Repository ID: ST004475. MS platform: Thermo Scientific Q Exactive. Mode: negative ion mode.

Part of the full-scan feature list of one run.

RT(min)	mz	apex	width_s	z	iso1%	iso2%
9.66	161.936	4.7e4	14	-	-	-
9.67	175.025	8.4e4	7	-	-	-
9.67	226.830	4.4e4	11	-	-	-
9.67	323.028	3.8e4	7	-	-	-
9.67	156.945	3.5e4	15	-	-	-
9.68	196.807	6.0e4	9	-	-	-
9.68	105.955	5.0e4	8	-	-	-
9.68	194.928	4.1e4	9	-	-	-
9.68	601.008	3.9e4	6	-	-	-
9.68	83.049	3.9e4	8	-	-	-
9.68	176.861	3.8e4	12	-	-	-
9.69	113.025	1.3e5	10	-	-	-
9.69	194.860	6.9e4	13	-	-	-
9.69	300.001	4.0e4	6	-	-	-
9.70	118.927	5.1e4	5	-	-	-
9.71	83.001	4.3e4	12	-	-	-
9.72	265.042	2.1e5	8	-	-	-
9.72	259.022	2.1e5	8	1	14	12
9.72	141.070	9.4e4	4	-	-	-
9.72	262.032	7.9e4	9	-	-	-
9.73	130.061	1.9e5	161	-	-	-
9.73	140.963	1.4e5	17	-	-	-
9.73	99.047	5.9e4	19	-	-	-
9.73	191.104	4.4e4	5	-	-	-
9.73	292.915	4.3e4	12	-	-	-
9.73	86.025	4.1e4	12	-	-	-
9.74	96.939	2.8e5	4	-	-	-
9.74	87.009	2.7e5	15	-	-	-
9.75	129.077	3.6e4	2	-	-	-
9.76	254.959	9.8e4	38	-	-	-
9.76	701.942	6.0e4	9	-	-	-
9.76	190.935	4.8e4	12	-	-	-
9.76	505.622	4.5e4	7	-	-	-
9.76	506.349	3.9e4	4	-	-	-
9.77	505.628	3.8e4	6	-	-	-
9.78	603.965	3.0e5	10	-	-	-
9.78	78.981	2.4e5	3	-	-	-
9.78	158.925	2.3e5	2	-	-	-
9.78	293.486	7.2e4	9	-	-	-
9.78	138.971	4.7e4	44	-	-	-
9.79	252.491	3.2e5	10	-	-	-
9.79	78.936	2.5e5	4	-	-	-
9.79	527.970	2.0e5	9	1	13	-
9.79	625.947	1.0e5	10	-	-	-
9.79	312.464	7.0e4	7	-	-	-
9.79	587.979	5.5e4	8	-	-	-
9.80	263.475	1.1e5	10	2	20	-
9.80	312.172	3.4e4	60	-	-	-
9.81	506.354	4.2e4	8	-	-	-
9.81	252.992	3.6e4	5	-	-	-
9.81	135.051	3.5e4	25	-	-	-
9.82	191.104	4.9e4	16	-	-	-
9.82	723.924	3.7e4	12	-	-	-
9.83	273.002	3.5e5	8	1	5	-
9.83	402.011	9.3e4	10	-	-	-
9.83	105.955	4.0e4	6	-	-	-
9.86	140.963	1.8e5	5	-	-	-
9.86	370.978	6.4e4	8	-	-	-
9.91	164.021	6.3e4	26	-	-	-
9.93	254.913	1.8e5	55	-	-	-
9.93	78.936	1.3e5	6	-	-	-
9.93	434.864	6.0e4	24	-	-	-
9.95	141.070	1.9e5	7	-	-	-
9.96	105.955	4.9e4	9	-	-	-
10.00	156.999	8.2e4	28	-	-	-
10.00	217.016	6.7e4	31	-	-	-
10.00	83.001	4.6e4	22	-	-	-
10.01	337.040	5.2e4	28	-	-	-
10.02	140.963	1.9e5	8	-	-	-
10.02	293.997	3.7e4	23	-	-	-
10.06	294.993	1.3e5	25	-	-	-
10.07	141.070	1.9e5	5	-	-	-
10.08	191.104	5.9e4	20	-	-	-
10.09	105.955	3.9e4	4	-	-	-
10.10	97.000	3.5e5	4	-	-	-
10.10	96.939	3.2e5	5	-	-	-
10.10	141.071	1.7e5	4	-	-	-
10.10	378.013	1.1e5	21	-	-	-
10.11	140.964	1.9e5	3	-	-	-
10.11	78.937	1.3e5	4	-	-	-
10.11	442.017	7.4e4	14	-	-	-
10.12	96.939	3.8e5	3	-	-	-
10.12	190.935	6.0e4	13	-	-	-
10.13	98.974	2.4e5	20	-	-	-
10.13	122.985	1.4e5	28	-	-	-
10.13	324.083	5.0e4	29	-	-	-
10.14	475.989	5.6e4	22	-	-	-
10.14	399.994	5.3e4	25	-	-	-
10.14	387.118	3.7e4	9	-	-	-
10.14	136.863	3.5e4	7	-	-	-
10.15	362.039	5.4e4	27	-	-	-
10.15	191.105	4.8e4	11	-	-	-
10.17	97.000	3.4e5	7	-	-	-
10.17	78.981	1.1e5	14	-	-	-
10.17	259.022	6.9e4	8	-	-	-
10.19	96.939	2.8e5	7	-	-	-
10.19	497.971	3.6e4	22	-	-	-
10.19	205.035	3.6e4	45	-	-	-
10.20	140.963	2.0e5	7	-	-	-
10.20	169.046	1.2e5	28	1	22	-
10.21	402.995	1.8e5	11	1	9	-
10.21	240.977	7.3e4	14	-	-	-
10.21	136.863	3.4e4	4	-	-	-
10.22	96.939	3.4e5	5	-	-	-
10.25	105.955	4.1e4	9	-	-	-
10.28	134.866	6.4e4	59	-	-	-
10.30	74.024	2.9e5	10	-	-	-
10.31	97.000	2.9e5	5	-	-	-
10.31	141.071	2.0e5	2	-	-	-
10.31	88.040	7.1e4	22	-	-	-
10.31	102.056	6.9e4	22	-	-	-
10.31	129.077	5.2e4	5	-	-	-
10.31	83.049	4.7e4	20	-	-	-
10.31	118.051	4.3e4	9	-	-	-
10.33	105.955	4.6e4	8	-	-	-
10.33	136.863	4.1e4	18	-	-	-
10.34	96.960	2.8e5	3	-	-	-
10.34	140.964	1.9e5	4	-	-	-
10.34	134.865	9.4e4	176	-	-	-
10.34	190.936	4.6e4	18	-	-	-
10.34	241.960	3.4e4	18	-	-	-
10.35	132.868	1.8e5	175	-	-	-
10.36	132.086	8.0e4	34	-	-	-
10.37	96.960	2.6e5	7	-	-	-
10.37	78.982	6.9e4	5	-	-	-
10.39	83.001	3.6e4	12	-	-	-
10.42	140.963	2.0e5	8	-	-	-
10.43	156.998	7.0e4	2	-	-	-
10.43	652.171	5.3e4	8	1	31	-
10.47	141.071	2.0e5	10	-	-	-
10.49	156.999	8.4e4	6	-	-	-
10.51	105.955	4.8e4	11	-	-	-
10.53	97.000	1.8e5	7	-	-	-
10.56	305.571	1.2e5	14	-	-	-
10.57	140.963	1.9e5	4	-	-	-
10.58	667.064	3.3e5	10	1	24	50
10.58	333.029	2.7e5	11	2	23	-
10.58	334.026	1.2e5	11	2	23	-
10.58	633.127	6.4e4	15	-	-	-
10.58	177.077	4.5e4	169	-	-	-
10.60	140.964	1.8e5	7	-	-	-
10.60	96.939	1.6e5	4	-	-	-
10.60	105.955	5.4e4	12	-	-	-
10.61	306.067	4.2e4	13	-	-	-
10.61	136.863	3.9e4	4	-	-	-
10.62	156.998	7.4e4	7	-	-	-
10.62	744.073	3.7e4	9	-	-	-
10.62	179.056	3.4e4	60	-	-	-
10.63	96.939	1.6e5	3	-	-	-
10.64	96.960	2.0e5	7	-	-	-
10.64	140.963	2.0e5	3	-	-	-
10.64	141.070	1.8e5	7	-	-	-
10.66	105.017	1.4e5	178	-	-	-
10.66	98.974	9.8e4	38	-	-	-
10.68	96.960	2.0e5	3	-	-	-
10.70	83.001	4.0e4	9	-	-	-
10.71	423.030	9.5e4	19	1	15	-
10.71	402.011	3.8e4	15	-	-	-
10.71	123.027	3.4e4	89	-	-	-
10.72	96.960	1.9e5	9	-	-	-
10.72	481.977	7.5e4	16	-	-	-
10.73	97.000	1.4e5	9	-	-	-
10.76	140.963	2.0e5	5	-	-	-
10.76	83.001	4.4e4	5	-	-	-
10.79	141.070	8.3e4	7	-	-	-
10.81	141.071	2.0e5	17	-	-	-
10.81	78.981	4.2e4	6	-	-	-
10.81	136.863	3.7e4	4	-	-	-
10.86	140.963	2.0e5	6	-	-	-
10.86	96.939	1.3e5	4	-	-	-
10.86	156.999	8.0e4	7	-	-	-
10.86	83.001	4.5e4	9	-	-	-
10.86	78.936	4.1e4	9	-	-	-
10.90	83.001	3.5e4	8	-	-	-
10.94	156.999	8.9e4	22	-	-	-
10.95	78.982	3.4e4	12	-	-	-
10.96	96.939	1.2e5	11	-	-	-
10.99	442.017	5.1e4	26	-	-	-
11.00	521.983	6.8e4	21	-	-	-
11.02	140.963	2.0e5	10	-	-	-
11.08	535.084	1.8e5	9	2	36	-
11.08	298.932	7.0e4	178	-	-	-
11.09	140.963	2.0e5	3	-	-	-
11.11	260.892	3.5e4	43	-	-	-
11.12	83.049	4.5e4	24	-	-	-
11.23	140.963	1.8e5	7	-	-	-
11.23	145.042	3.5e4	7	-	-	-
11.27	179.038	2.3e5	129	-	-	-
11.27	156.999	7.6e4	21	-	-	-
11.27	265.057	5.6e4	31	-	-	-
11.27	136.863	3.4e4	9	-	-	-
11.28	97.001	8.2e4	9	-	-	-
11.37	227.101	1.1e5	35	-	-	-
11.38	97.000	8.8e4	6	-	-	-
11.38	145.154	3.9e4	16	-	-	-
11.41	98.974	5.5e4	18	-	-	-
11.47	105.955	4.7e4	18	-	-	-
11.50	140.964	1.8e5	7	-	-	-
11.51	96.939	7.9e4	8	-	-	-
11.52	104.021	6.8e4	173	-	-	-
